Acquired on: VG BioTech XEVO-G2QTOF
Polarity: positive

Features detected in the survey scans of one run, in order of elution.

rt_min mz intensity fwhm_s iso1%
0.73 68.981 6.0e2 5 -
0.73 87.994 6.0e2 5 -
0.73 82.014 5.8e2 5 -
0.73 73.531 5.6e2 5 -
0.73 88.990 5.2e2 5 -
0.73 66.018 3.2e2 5 -
0.73 94.545 3.2e2 5 -
0.73 413.926 3.1e2 3 -
0.73 160.992 2.3e2 6 -
0.73 106.002 1.9e2 6 -
0.76 451.906 7.0e2 5 -
0.76 272.944 2.6e2 5 -
0.76 100.025 2.4e2 5 -
0.85 222.027 5.3e2 3 -
0.86 173.130 2.0e2 3 -
0.88 109.028 5.8e2 8 -
0.89 162.112 7.4e2 6 -
0.89 165.073 2.7e2 9 -
0.89 149.043 1.5e2 9 -
0.92 193.070 6.2e2 4 -
0.92 156.102 5.3e2 5 -
0.92 157.047 3.6e2 5 -
0.92 147.064 2.3e2 10 -
0.92 192.088 1.6e2 7 -
0.94 69.034 5.9e2 6 -
0.94 99.042 5.1e2 6 -
0.94 115.040 4.6e2 9 -
0.94 234.096 3.9e2 4 -
0.94 490.175 3.8e2 6 -
0.94 87.044 3.4e2 4 -
0.94 111.044 3.2e2 7 -
0.94 384.083 2.4e2 8 -
0.94 411.089 2.3e2 7 -
0.96 224.111 6.9e2 4 -
0.96 186.077 6.8e2 6 -
0.96 154.085 6.3e2 5 -
0.96 442.153 5.8e2 5 -
0.96 115.037 5.1e2 14 -
0.96 129.055 5.1e2 4 -
0.96 166.088 4.7e2 5 -
0.96 101.060 4.4e2 4 -
0.96 183.086 4.2e2 4 -
0.96 167.091 3.3e2 4 -
0.96 133.049 3.2e2 8 -
0.96 263.053 2.0e2 7 -
0.96 444.169 1.7e2 5 -
0.96 223.067 1.6e2 8 -
0.96 126.055 1.5e2 8 -
0.96 462.190 1.5e2 8 -
0.97 174.112 7.2e2 8 -
0.97 307.084 6.4e2 6 -
0.97 343.111 5.1e2 5 -
0.97 70.065 4.8e2 5 -
0.97 382.172 4.7e2 4 -
0.97 174.074 4.1e2 8 -
0.97 309.117 3.9e2 5 -
0.97 130.121 2.7e2 8 -
0.97 430.197 2.5e2 6 -
0.97 723.192 2.4e2 6 -
0.97 631.155 2.2e2 6 -
0.97 152.053 2.1e2 5 -
0.97 354.084 1.9e2 5 -
0.97 174.038 1.9e2 7 -
0.97 188.130 1.5e2 6 -
0.97 158.082 1.3e2 7 -
0.99 160.103 6.7e2 4 -
0.99 307.099 6.6e2 10 -
0.99 232.155 4.9e2 5 -
0.99 365.100 3.3e2 6 -
0.99 517.006 3.3e2 10 -
0.99 361.055 2.5e2 12 -
0.99 277.032 2.4e2 4 -
0.99 186.072 2.4e2 12 -
1.01 352.135 4.8e2 7 -
1.01 495.019 3.0e2 6 -
1.01 354.610 2.1e2 5 -
1.01 228.123 2.0e2 5 -
1.01 245.090 1.9e2 6 -
1.01 300.056 1.7e2 4 -
1.01 302.075 1.5e2 7 -
1.01 197.011 1.4e2 5 -
1.02 664.122 3.7e2 3 -
1.02 305.027 1.7e2 4 -
1.03 805.167 2.5e2 3 -
1.03 104.106 1.4e2 4 -
1.06 396.040 3.5e2 8 -
1.06 131.034 3.1e2 6 -
1.06 189.038 5.9e2 15 -
1.06 405.007 3.6e2 6 -
1.07 275.997 2.7e2 6 -
1.07 241.151 2.0e2 6 -
1.08 344.087 2.6e2 4 -
1.09 172.062 3.1e2 6 -
1.09 381.199 2.4e2 2 -
1.09 335.071 3.0e2 3 -
1.09 202.951 2.2e2 2 -
1.09 305.022 1.9e2 2 -
1.09 142.049 1.9e2 2 -
1.09 188.053 1.6e2 2 -
1.10 150.076 3.5e2 3 -
1.10 143.031 3.0e2 2 -
1.10 130.969 1.8e2 3 -
1.10 332.137 1.7e2 2 -
1.10 161.046 1.6e2 3 -
1.10 223.066 1.5e2 3 -
1.10 84.044 2.0e2 3 -
1.10 204.091 1.9e2 2 -
1.10 361.062 1.6e2 5 -
1.10 275.988 1.5e2 2 -
1.10 128.951 3.8e2 2 -
1.10 241.077 1.7e2 3 -
1.10 114.056 1.7e2 2 -
1.10 145.046 1.5e2 2 -
1.11 160.065 2.8e2 3 -
1.11 264.107 1.8e2 3 -
1.11 129.014 1.8e2 2 -
1.11 175.024 1.7e2 4 -
1.11 163.057 1.5e2 4 -
1.11 344.094 2.5e2 3 -
1.11 100.038 1.8e2 2 -
1.11 224.943 1.4e2 2 -
1.11 133.047 1.3e2 2 -
1.12 246.097 2.8e2 2 -
1.12 174.041 2.5e2 1 -
1.12 277.035 2.4e2 1 -
1.12 337.091 2.2e2 2 -
1.12 85.030 1.8e2 2 -
1.12 382.081 1.8e2 1 -
1.12 157.050 1.8e2 5 -
1.12 141.955 4.8e2 3 -
1.12 263.014 4.7e2 8 -
1.12 157.013 4.2e2 10 -
1.12 129.018 3.0e2 3 -
1.12 113.966 1.3e2 3 -
1.12 405.010 3.4e2 2 -
1.12 98.986 2.7e2 2 -
1.12 230.991 1.9e2 1 -
1.12 130.046 1.5e2 2 -
1.13 136.077 3.1e2 2 -
1.13 202.948 2.4e2 3 -
1.13 261.038 2.0e2 1 -
1.13 241.157 2.9e2 2 -
1.13 174.050 2.0e2 3 -
1.13 113.962 1.9e2 5 -
1.13 302.067 1.9e2 3 -
1.13 285.906 1.5e2 2 -
1.13 131.028 1.4e2 1 -
1.13 145.044 1.3e2 1 -
1.14 351.074 4.4e2 1 -
1.14 128.953 2.0e2 2 -
1.14 262.090 1.8e2 4 -
1.14 367.100 1.5e2 3 -
1.14 172.058 1.7e2 2 -
1.15 157.011 4.5e2 6 -
1.15 381.078 6.3e2 3 -
1.15 127.042 2.8e2 2 -
1.15 113.964 2.6e2 5 -
1.15 186.956 2.4e2 2 -
1.15 275.992 1.6e2 9 -
1.15 344.078 1.5e2 2 -
1.15 307.083 1.4e2 4 -
1.16 146.084 3.1e2 3 -
1.16 175.020 1.5e2 4 -
1.16 146.045 1.9e2 2 -
1.16 241.078 1.4e2 4 -
1.16 139.038 1.4e2 3 -
1.16 133.049 1.3e2 2 -
1.17 263.021 2.5e2 4 -
1.17 244.080 2.4e2 2 -
1.17 157.003 1.3e2 2 -
1.17 189.093 1.9e2 4 -
1.17 85.027 1.5e2 4 -
1.17 259.966 1.4e2 3 -
1.17 172.976 1.3e2 1 -
1.17 264.101 1.3e2 5 -
1.18 142.091 2.5e2 3 -
1.18 198.150 2.3e2 7 -
1.18 145.051 3.1e2 4 -
1.18 174.076 2.2e2 6 -
1.18 135.942 1.6e2 4 -
1.18 404.998 1.5e2 4 -
1.18 337.089 1.3e2 5 -
1.19 118.085 6.9e2 5 -
1.19 204.087 2.1e2 5 -
1.19 169.975 1.5e2 4 -
1.19 72.080 2.1e2 5 -
1.19 229.159 1.6e2 7 -
1.19 382.073 1.5e2 3 -
1.19 261.045 1.4e2 5 -
1.19 232.109 1.4e2 3 -
1.19 367.102 1.3e2 4 -
1.22 256.084 4.5e2 4 -
1.22 229.154 2.3e2 3 -
1.22 263.052 1.4e2 5 -
1.22 307.092 3.0e2 4 -
1.22 98.986 2.8e2 4 -
1.22 116.071 2.2e2 3 -
1.22 210.927 2.1e2 3 -
1.22 261.038 1.6e2 5 -
1.22 152.056 5.1e2 4 -
1.22 124.038 3.2e2 4 -
1.22 206.102 2.3e2 6 -
1.22 130.084 1.5e2 3 -
1.24 215.139 5.5e2 3 -
1.24 130.965 3.6e2 6 -
1.24 128.952 2.7e2 3 -
1.24 210.921 2.1e2 2 -
1.24 381.084 3.4e2 5 -
1.24 130.961 1.6e2 1 -
1.25 146.086 5.9e2 2 -
1.25 256.080 2.8e2 6 -
1.25 193.923 1.8e2 5 -
1.25 130.088 1.7e2 2 -
1.25 174.115 1.4e2 3 -
1.25 241.150 1.4e2 2 -
1.25 202.954 2.6e2 4 -
1.25 145.048 2.5e2 4 -
1.25 135.943 2.0e2 3 -
1.25 259.960 1.3e2 8 -
1.26 144.101 7.9e2 2 -
1.26 158.960 7.3e2 13 -
1.26 143.124 2.3e2 2 -
1.26 160.064 2.2e2 4 -
1.26 161.044 1.4e2 4 -
1.26 127.038 3.3e2 4 -
1.26 259.964 1.9e2 1 -
1.26 148.059 1.8e2 5 -
1.26 111.008 1.8e2 2 -
1.26 139.002 1.4e2 2 -
1.27 98.982 2.4e2 3 -
1.27 136.074 1.6e2 3 -
1.27 152.051 1.5e2 1 -
1.27 229.154 1.6e2 2 -
1.27 344.086 1.4e2 2 -
1.27 158.957 6.1e2 2 -
1.27 352.047 4.4e2 3 -
1.27 163.058 2.7e2 3 -
1.27 607.219 1.2e2 2 -
1.28 450.017 1.8e2 3 -
1.28 322.029 2.3e2 2 -
1.28 152.070 1.9e2 3 -
1.28 206.098 1.3e2 3 -
1.28 339.090 1.2e2 2 -
1.29 337.088 5.8e2 2 -
1.29 335.074 5.6e2 3 -
1.29 645.165 4.6e2 2 26
1.29 241.082 2.5e2 3 -
1.29 101.060 1.7e2 3 -
1.29 295.104 1.7e2 3 -
1.29 204.125 1.3e2 4 -
1.29 172.060 2.1e2 2 -
1.29 240.113 1.8e2 3 -
1.30 70.065 6.1e2 3 -
1.30 160.059 4.2e2 4 -
1.30 307.076 2.5e2 5 -
1.30 660.110 2.3e2 1 -
1.30 124.039 1.3e2 4 -
1.30 660.135 2.5e2 3 -
1.30 150.054 2.3e2 3 -
1.30 184.072 1.4e2 3 -
1.31 263.099 1.8e2 5 -
1.31 223.060 1.2e2 3 -
1.32 202.948 2.0e2 9 -
1.32 182.078 1.8e2 1 -
1.32 172.100 1.8e2 5 -
1.33 117.054 2.9e2 4 -
1.33 146.079 2.5e2 5 -
1.33 130.051 1.7e2 13 -
1.33 198.153 1.5e2 7 -
1.33 275.992 1.3e2 5 -
1.34 523.168 5.0e2 4 -
1.34 100.038 4.9e2 5 -
1.34 381.076 4.4e2 4 -
1.34 300.048 3.7e2 4 -
1.34 343.116 2.3e2 5 -
1.34 263.017 2.0e2 5 -
1.34 115.041 1.8e2 5 -
1.35 100.040 4.9e2 5 -
1.35 442.154 3.0e2 5 -
1.35 342.169 2.4e2 3 -
1.35 150.058 2.3e2 8 -
1.35 540.200 1.9e2 6 -
1.35 256.995 1.7e2 3 -
1.35 241.155 1.6e2 3 -
1.35 176.127 1.5e2 4 -
1.35 153.128 1.2e2 5 -
1.37 523.180 4.9e2 5 -
1.37 344.132 3.2e2 5 -
1.38 220.116 3.7e2 8 -
1.38 145.050 2.7e2 5 -
1.38 333.017 1.6e2 4 -
1.39 332.026 1.6e2 4 -
1.39 162.073 2.3e2 5 -
1.39 172.974 1.5e2 7 -
1.39 241.151 1.5e2 2 -
1.39 201.954 1.4e2 2 -
1.39 97.026 1.3e2 8 -
1.40 116.070 2.2e2 7 -
1.40 189.090 1.6e2 3 -
1.40 332.014 1.5e2 6 -
1.40 244.086 4.8e2 2 -
1.40 157.015 2.4e2 2 -
1.40 170.078 1.6e2 7 -
1.40 130.124 1.4e2 5 -
1.40 322.151 1.3e2 2 -
1.40 186.954 1.3e2 5 -
1.41 277.072 2.8e2 3 -
1.41 174.108 1.8e2 3 -
1.41 307.083 1.4e2 2 -
1.41 184.058 1.3e2 3 -
1.41 162.076 3.5e2 6 -
1.41 137.056 2.4e2 3 -
1.41 332.021 1.3e2 2 -
1.42 157.011 3.3e2 3 -
1.42 143.123 2.7e2 1 -
1.42 381.075 2.5e2 2 -
1.43 143.034 1.3e2 5 -
1.43 302.064 5.7e2 9 -
1.43 181.049 2.7e2 2 -
1.43 102.053 2.6e2 3 -
1.43 116.072 1.8e2 4 -
1.43 144.062 1.2e2 2 -
1.43 203.047 1.2e2 5 -
1.44 233.980 2.9e2 5 -
1.44 98.984 2.6e2 2 -
1.44 347.145 2.6e2 3 -
1.44 85.027 2.6e2 2 -
1.44 382.025 2.4e2 2 -
1.44 382.181 1.5e2 3 -
1.44 160.110 1.4e2 2 -
1.44 143.131 1.4e2 2 -
1.44 292.022 1.8e2 3 -
1.44 307.076 1.8e2 1 -
1.45 202.955 1.3e2 6 -
1.45 198.150 3.5e2 9 -
1.45 337.088 3.3e2 3 -
1.45 317.018 2.8e2 3 21
1.46 382.167 3.2e2 2 -
1.46 352.041 2.3e2 2 -
1.46 322.150 2.0e2 3 -
1.46 262.098 1.4e2 4 -
1.47 137.059 4.5e2 5 -
1.47 154.086 4.1e2 7 -
1.47 157.015 2.6e2 6 -
1.47 186.950 1.5e2 3 -
1.48 130.121 2.8e2 6 -
1.48 266.118 1.6e2 3 -
1.48 113.959 1.5e2 3 -
1.48 201.957 3.2e2 6 -
1.48 300.139 2.7e2 4 -
1.48 277.032 1.6e2 3 -
1.48 176.125 1.5e2 6 -
1.49 198.145 1.7e2 4 -
1.49 247.093 1.4e2 4 -
1.49 189.095 2.3e2 2 -
1.49 352.053 2.0e2 5 -
1.49 181.054 1.6e2 8 -
1.50 129.018 5.4e2 8 -
1.50 317.021 1.7e2 5 -
1.50 111.008 1.6e2 4 -
1.50 85.029 1.6e2 6 -
1.50 263.956 1.3e2 4 -
1.52 142.085 2.6e2 4 -
1.52 176.130 1.6e2 5 -
1.53 158.152 1.3e2 6 -
1.54 143.956 1.8e2 3 -
1.54 120.064 1.4e2 12 -
1.54 211.062 3.0e2 3 -
1.54 206.011 1.9e2 7 -
1.54 136.076 1.6e2 4 -
1.54 242.152 1.6e2 2 -
1.54 266.123 1.5e2 1 -
1.54 200.127 1.4e2 5 -
1.55 230.137 2.0e2 7 -
1.55 382.020 1.9e2 4 -
1.55 246.091 4.2e2 4 -
1.55 128.022 1.6e2 4 -
1.56 170.080 2.3e2 7 -
1.56 322.153 1.8e2 2 -
1.56 118.943 1.6e2 3 -
1.56 291.949 1.5e2 12 -
1.56 110.006 1.3e2 3 -
1.56 228.120 1.3e2 3 -
1.56 346.124 1.9e2 2 -
1.56 184.060 1.9e2 9 -
1.56 189.035 1.5e2 7 -
1.57 288.141 2.3e2 3 -
1.57 145.049 2.2e2 3 -
1.57 206.103 1.8e2 2 -
1.57 332.137 1.6e2 3 -
1.57 135.947 1.4e2 3 -
1.58 146.079 4.1e2 5 -
1.58 145.930 1.4e2 4 -
1.58 142.086 4.8e2 2 -
1.58 139.003 3.4e2 4 -
1.59 344.100 2.2e2 2 -
1.60 130.049 4.1e2 8 -
1.60 178.086 2.2e2 2 -
1.60 288.145 1.4e2 2 -
1.60 146.125 1.4e2 1 -
